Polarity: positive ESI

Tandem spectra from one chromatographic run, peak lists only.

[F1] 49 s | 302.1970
81.0724 9
102.0902 64
173.0667 8
179.0612 10
227.8852 8
241.1538 5
249.0588 9
266.1405 5
283.2755 6
283.7809 8
302.2011 100

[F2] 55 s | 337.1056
177.0144 6
190.0072 6
194.0686 6
204.0861 7
230.9630 5
232.9751 7
236.0195 10
247.0034 5
261.1800 6
287.0844 8
290.9763 4
296.9474 6
320.0881 5
337.1062 100

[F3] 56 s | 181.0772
95.9744 8
98.9848 9
99.9785 9
109.0752 8
113.9656 15
123.0259 8
124.0494 22
130.9813 8
133.1088 10
136.0847 11
158.0139 10
159.9713 28
170.9650 11
181.0739 100

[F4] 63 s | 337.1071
136.0800 7
155.0313 11
155.9990 11
179.9767 12
224.0216 10
236.9406 8
246.9022 7
264.0504 8
277.1450 9
278.0518 10
315.0379 7
335.1245 10
335.2383 9
337.1093 100

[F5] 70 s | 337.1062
101.0592 8
153.0775 8
177.9835 5
198.9896 8
243.0136 5
252.9937 4
284.9711 9
291.0290 5
321.0896 5
321.1211 6
337.1046 100

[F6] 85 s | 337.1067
86.0966 11
161.0543 6
205.0024 6
241.0001 7
249.0850 5
279.1562 7
283.0246 7
295.1221 7
313.0064 7
320.1723 12
320.2780 8
335.2356 7
337.1071 100

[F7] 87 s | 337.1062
133.0853 4
152.9876 4
158.9734 5
160.1063 5
208.1009 3
247.0526 4
261.1244 4
262.9594 5
273.0334 4
277.1425 4
278.1475 6
312.9679 4
335.1135 4
337.1060 100

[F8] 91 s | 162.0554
84.9577 8
100.0160 11
107.0509 10
116.0446 8
134.0614 25
139.9833 9
144.0481 26
153.0195 7
160.0308 6
162.0567 100

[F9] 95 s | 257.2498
81.0695 5
89.0626 7
97.0689 7
168.1468 6
168.9865 7
169.0853 7
169.1536 9
173.1520 6
224.0804 6
232.0977 9
233.0032 7
239.1946 5
255.2133 8
257.2490 100

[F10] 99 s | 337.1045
140.0715 5
204.1611 11
210.0729 4
251.1426 5
269.0320 6
281.0966 5
312.9364 5
313.2052 7
335.2250 10
337.1033 100

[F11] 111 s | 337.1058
80.9520 8
165.1243 7
176.1112 7
178.0810 9
216.0966 6
218.0608 8
236.0120 8
244.1233 7
261.0451 6
264.1117 7
279.2474 11
322.8753 8
335.1539 13
337.1047 100

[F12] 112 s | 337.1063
175.0781 11
212.0145 10
237.0380 5
240.2023 8
257.1565 7
268.8758 7
278.9118 5
279.1605 7
280.9432 6
292.0695 6
295.3148 7
296.9492 9
320.1041 8
337.1050 100
